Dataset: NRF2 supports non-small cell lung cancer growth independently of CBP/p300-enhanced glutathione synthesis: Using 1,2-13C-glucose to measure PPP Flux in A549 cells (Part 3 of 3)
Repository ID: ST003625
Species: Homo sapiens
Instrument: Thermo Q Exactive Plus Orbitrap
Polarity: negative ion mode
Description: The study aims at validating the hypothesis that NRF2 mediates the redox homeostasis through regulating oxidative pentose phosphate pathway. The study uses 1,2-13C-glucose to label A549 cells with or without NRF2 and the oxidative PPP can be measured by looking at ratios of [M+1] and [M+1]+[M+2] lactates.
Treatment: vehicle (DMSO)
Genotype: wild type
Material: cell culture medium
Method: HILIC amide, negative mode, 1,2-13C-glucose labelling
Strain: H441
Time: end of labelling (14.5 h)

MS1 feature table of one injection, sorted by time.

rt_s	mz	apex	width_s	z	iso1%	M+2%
48	169.015	1.2e5	4	-	-	-
48	140.024	1.1e5	3	-	-	-
49	130.991	6.2e5	9	-	-	-
49	132.019	3.3e5	1	-	-	-
49	155.035	9.8e4	3	-	-	-
49	294.982	8.5e4	13	-	-	-
49	273.127	4.9e5	3	2	26	-
49	144.019	1.8e5	3	-	-	-
49	141.019	1.7e5	3	-	-	-
49	105.959	5.3e5	3	-	-	-
49	109.998	2.1e5	3	-	-	-
49	486.286	4.2e5	3	-	-	-
49	473.282	2.5e5	3	1	37	-
49	98.948	2.5e5	3	-	-	-
49	169.876	2.4e5	3	-	-	-
49	128.966	8.3e4	3	-	-	-
49	100.945	8.0e4	3	-	-	-
50	94.003	9.8e5	1	-	-	-
50	121.003	2.2e5	3	-	-	-
50	321.210	2.5e5	4	1	27	-
50	126.969	2.2e5	3	-	-	-
50	279.164	1.3e5	2	-	-	-
50	353.200	9.5e4	3	-	-	-
50	171.030	8.5e4	3	-	-	-
50	132.019	1.0e6	3	1	6	-
50	248.846	3.7e5	4	-	-	-
50	112.998	1.7e5	4	-	-	-
50	487.289	7.7e4	4	-	-	-
51	339.200	8.3e5	3	1	23	-
51	350.125	1.3e5	3	-	-	-
51	170.035	9.4e4	3	-	-	-
51	170.832	8.4e4	4	-	-	-
51	309.174	1.9e5	4	-	-	-
51	439.113	1.5e5	4	-	-	-
51	504.044	1.1e5	2	-	-	-
51	171.831	1.0e5	6	-	-	-
51	237.951	8.9e4	17	-	-	-
51	268.094	8.6e4	7	-	-	-
51	236.953	6.4e5	44	-	-	-
51	146.035	1.0e5	4	-	-	-
51	301.051	8.7e4	29	-	-	-
51	241.050	7.9e4	3	-	-	-
51	355.020	7.8e4	4	-	-	-
51	93.008	1.1e6	3	1	6	-
51	136.890	7.1e5	12	-	-	-
51	60.031	1.5e5	4	-	-	-
51	104.024	7.9e4	6	-	-	-
51	226.994	7.7e4	5	-	-	-
52	249.099	4.8e5	4	-	-	-
52	319.231	1.6e5	3	-	-	-
52	241.181	9.5e4	9	-	-	-
52	62.003	9.2e4	4	-	-	-
52	383.051	7.8e4	3	-	-	-
52	163.025	4.1e5	3	-	-	-
52	279.127	1.9e5	2	-	-	-
52	187.006	4.9e5	3	-	-	-
52	172.990	1.5e5	4	-	-	-
52	60.014	9.9e4	6	-	-	-
52	119.024	9.5e4	8	-	-	-
52	147.030	9.4e4	3	-	-	-
52	273.016	8.0e4	5	-	-	-
52	101.932	7.9e4	2	-	-	-
53	158.974	5.2e5	2	-	-	-
53	601.533	1.8e5	5	-	-	-
53	305.215	1.8e5	3	-	-	-
53	291.200	1.2e5	3	-	-	-
53	241.010	1.1e5	4	-	-	-
53	341.161	1.0e5	3	-	-	-
53	100.932	6.3e5	4	-	-	-
53	107.024	3.9e5	3	-	-	-
53	471.943	2.5e5	7	-	-	-
53	115.919	1.8e5	6	-	-	-
53	305.023	1.3e5	4	-	-	-
53	281.983	8.5e4	5	-	-	-
53	194.988	8.4e4	5	-	-	-
53	66.008	4.2e5	3	-	-	-
53	321.174	2.8e5	3	-	-	-
53	248.952	1.6e5	7	-	-	-
53	560.875	1.5e5	8	-	-	-
53	281.143	1.5e5	2	-	-	-
53	96.959	1.4e5	4	-	-	-
53	159.975	8.6e4	2	-	-	-
54	248.962	8.2e5	94	-	-	-
54	91.021	6.2e5	1	-	-	-
54	248.846	5.1e5	4	-	-	-
54	250.144	3.5e5	3	1	18	-
54	259.936	1.4e5	3	-	-	-
54	266.078	1.1e5	7	-	-	-
54	159.914	8.9e4	7	-	-	-
54	259.001	8.7e4	4	-	-	-
54	274.003	8.5e4	3	-	-	-
54	60.019	2.0e5	1	-	-	-
54	148.905	1.2e5	5	-	-	-
54	192.883	3.2e5	4	-	-	-
54	698.286	2.7e5	3	1	27	-
54	533.421	2.2e5	3	-	-	-
54	346.177	1.5e5	2	-	-	-
54	77.258	1.1e5	2	-	-	-
54	146.986	9.8e4	3	-	-	-
54	181.053	9.7e4	2	-	-	-
